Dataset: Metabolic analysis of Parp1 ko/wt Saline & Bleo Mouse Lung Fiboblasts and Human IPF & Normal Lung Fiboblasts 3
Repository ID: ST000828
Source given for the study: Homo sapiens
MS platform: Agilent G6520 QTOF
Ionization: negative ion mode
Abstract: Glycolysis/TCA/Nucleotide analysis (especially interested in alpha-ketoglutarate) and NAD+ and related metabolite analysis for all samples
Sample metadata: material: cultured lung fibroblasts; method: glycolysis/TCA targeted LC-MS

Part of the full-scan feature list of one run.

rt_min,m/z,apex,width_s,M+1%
3.96,176.987,1.1e3,11,-
3.96,366.345,7.7e2,7,-
3.96,368.360,7.4e2,17,-
3.96,395.384,6.1e2,10,-
3.98,181.007,7.1e2,5,-
3.98,268.146,7.1e2,11,-
4.00,340.330,6.9e2,22,-
4.00,132.090,6.8e2,13,-
4.00,223.019,6.5e2,7,-
4.00,131.032,6.4e2,6,-
4.01,397.332,1.4e3,28,-
4.03,183.009,1.6e3,33,-
4.03,383.318,1.3e3,23,-
4.03,734.518,7.3e2,21,-
4.03,385.308,6.7e2,17,-
4.05,212.088,1.0e3,16,-
4.05,142.021,6.4e2,21,-
4.05,149.042,6.4e2,25,-
4.06,251.132,1.5e3,11,-
4.06,353.194,1.2e3,21,-
4.06,935.960,1.2e3,10,-
4.06,176.989,1.2e3,69,-
4.06,199.170,8.1e2,45,-
4.06,725.532,6.1e2,20,-
4.06,377.087,6.0e2,15,-
4.06,340.993,6.0e2,14,-
4.08,347.010,9.9e2,24,-
4.08,223.020,9.4e2,42,-
4.08,785.980,6.8e2,13,-
4.08,280.973,6.3e2,19,-
4.10,279.035,8.1e2,18,-
4.10,1010.022,6.7e2,52,-
4.11,369.297,1.1e3,14,-
4.11,467.304,8.3e2,24,-
4.11,369.125,7.9e2,9,-
4.13,299.148,1.3e3,13,-
4.13,298.998,1.1e3,8,-
4.13,365.338,1.1e3,13,-
4.13,1046.006,9.7e2,119,-
4.13,219.040,9.0e2,40,-
4.13,152.929,8.4e2,20,-
4.13,156.989,7.6e2,23,-
4.15,383.312,1.1e3,22,-
4.15,212.091,1.1e3,7,-
4.15,499.361,9.7e2,31,-
4.15,188.044,9.0e2,8,-
4.15,361.308,8.1e2,20,-
4.15,395.264,7.1e2,7,-
4.15,271.089,7.0e2,7,-
4.15,92.927,6.2e2,43,-
4.15,363.322,6.0e2,20,-
4.16,323.180,1.2e3,17,-
4.16,481.302,6.8e2,16,-
4.18,337.309,1.5e3,28,-
4.18,312.297,1.2e3,19,-
4.18,132.092,9.1e2,23,-
4.18,283.148,8.9e2,11,-
4.18,513.225,8.3e2,16,-
4.18,204.015,7.7e2,21,-
4.18,153.047,7.6e2,18,-
4.18,313.235,7.2e2,8,-
4.20,367.105,1.4e3,17,-
4.20,369.301,1.3e3,11,-
4.20,85.029,1.2e3,113,-
4.20,259.095,1.1e3,26,-
4.21,143.034,1.5e3,48,-
4.21,218.031,1.4e3,13,-
4.21,723.506,8.5e2,38,-
4.21,131.036,8.4e2,19,-
4.21,228.062,8.2e2,8,-
4.23,267.143,1.0e3,8,-
4.23,242.214,5.9e2,16,-
4.25,423.229,1.1e3,14,-
4.25,321.217,1.0e3,8,-
4.25,794.506,8.7e2,8,-
4.25,511.329,8.7e2,20,-
4.25,866.510,8.1e2,12,-
4.25,221.013,6.6e2,12,-
4.26,367.231,1.7e3,31,-
4.26,464.327,1.2e3,28,-
4.26,513.218,8.3e2,12,-
4.26,347.007,8.0e2,20,-
4.26,1034.988,7.8e2,116,-
4.26,481.964,7.2e2,26,-
4.28,299.144,1.1e3,6,-
4.28,791.484,6.5e2,7,-
4.30,485.316,8.7e2,9,-
4.31,509.319,1.4e3,17,-
4.31,229.086,8.3e2,12,-
4.31,334.280,8.3e2,25,-
4.31,296.268,7.6e2,21,-
4.31,465.315,6.8e2,6,-
4.33,263.131,1.3e3,4,-
4.33,294.068,8.6e2,24,-
4.33,511.323,7.5e2,18,-
4.33,294.177,6.2e2,6,-
4.33,286.104,5.9e2,6,-
4.35,101.024,1.5e3,83,-
4.35,212.087,1.3e3,22,-
4.35,364.211,1.1e3,20,-
4.35,249.145,9.8e2,5,-
4.35,356.270,6.5e2,9,-
4.36,321.221,1.1e3,28,-
4.36,150.933,9.4e2,46,-
4.36,968.993,6.5e2,45,-
4.38,261.058,1.4e3,8,-
4.38,293.244,9.3e2,14,-
4.38,387.186,9.1e2,25,-
4.38,177.037,8.2e2,38,-
4.38,911.572,7.4e2,10,-
4.38,401.216,6.4e2,6,-
4.38,286.267,6.2e2,8,-
4.40,249.152,1.2e3,16,-
4.40,481.286,1.0e3,19,-
4.40,219.042,7.6e2,9,-
4.40,385.234,7.2e2,8,-
4.40,177.042,7.1e2,31,-
4.40,368.235,6.9e2,12,-
4.41,299.256,1.3e3,13,-
4.41,1008.003,1.2e3,127,-
4.41,132.091,1.2e3,18,-
4.41,485.320,1.1e3,11,-
4.41,884.004,8.2e2,42,-
4.41,959.474,7.5e2,27,-
4.41,513.219,7.2e2,10,-
4.41,356.177,7.1e2,11,-
4.41,357.927,6.7e2,7,-
4.43,218.031,1.1e3,7,-
4.43,209.082,9.8e2,11,-
4.43,909.542,6.0e2,15,-
4.45,342.192,8.4e2,13,-
4.45,166.049,6.6e2,14,-
4.46,309.165,1.1e3,13,-
4.46,128.034,1.0e3,19,-
4.46,378.237,6.1e2,7,-
4.48,281.143,1.5e3,16,-
4.48,509.312,1.2e3,9,-
4.48,188.042,8.0e2,14,-
4.48,289.110,7.0e2,5,-
4.50,305.015,9.9e2,10,-
4.50,844.538,8.7e2,52,-
4.51,235.179,1.1e3,17,-
4.51,911.563,9.3e2,36,62
4.51,943.503,8.8e2,49,-
4.51,131.033,8.5e2,22,-
4.51,242.174,8.4e2,29,-
4.51,380.249,7.6e2,16,-
4.53,171.101,1.4e3,56,-
4.53,785.976,1.3e3,5,-
4.53,897.568,8.4e2,13,-
4.53,353.204,7.9e2,15,-
4.53,209.079,7.6e2,13,-
4.53,296.263,6.5e2,13,-
4.55,228.063,8.1e2,17,-
4.55,459.294,7.4e2,26,-
4.55,401.210,6.7e2,10,-
4.55,423.230,6.0e2,11,-
4.55,357.279,6.0e2,8,-
4.56,308.262,8.9e2,8,-
4.56,994.026,8.0e2,45,-
4.56,873.562,7.8e2,40,-
4.56,968.990,6.1e2,10,-
4.58,337.201,1.5e3,13,-
4.58,301.369,7.3e2,9,-
4.58,378.237,6.8e2,16,-
4.58,279.379,6.2e2,7,-
4.58,352.219,6.1e2,14,-
4.60,278.218,7.7e2,8,-
4.60,895.567,7.4e2,28,-
4.60,356.179,6.4e2,6,-
4.60,259.242,6.3e2,29,-
4.61,279.155,1.6e3,5,-
4.61,868.538,1.1e3,40,-
4.61,856.508,8.4e2,36,-
4.61,457.318,7.0e2,7,-
4.63,218.029,1.1e3,8,-
4.63,436.300,8.4e2,36,-
4.63,909.548,7.3e2,28,-
4.63,301.373,6.7e2,23,-
4.65,240.080,1.8e3,93,-
4.65,237.114,8.6e2,9,-
4.65,199.170,8.4e2,15,-
4.65,291.220,7.9e2,12,-
4.66,843.532,1.6e3,53,-
4.66,132.090,1.1e3,27,-
4.66,279.383,7.8e2,20,-
4.66,481.956,7.5e2,8,-
4.68,881.517,1.4e3,33,53
4.68,235.178,1.2e3,22,-
4.68,223.023,7.5e2,10,-
4.68,293.242,7.2e2,7,-
4.68,315.216,6.2e2,9,-
4.70,855.509,1.3e3,37,-
4.70,151.053,1.2e3,39,-
4.70,187.096,8.8e2,47,-
4.70,294.072,8.0e2,13,-
4.70,968.993,6.5e2,25,-
4.70,152.930,5.9e2,36,-
4.71,268.235,1.5e3,32,-
4.71,281.143,1.2e3,13,-
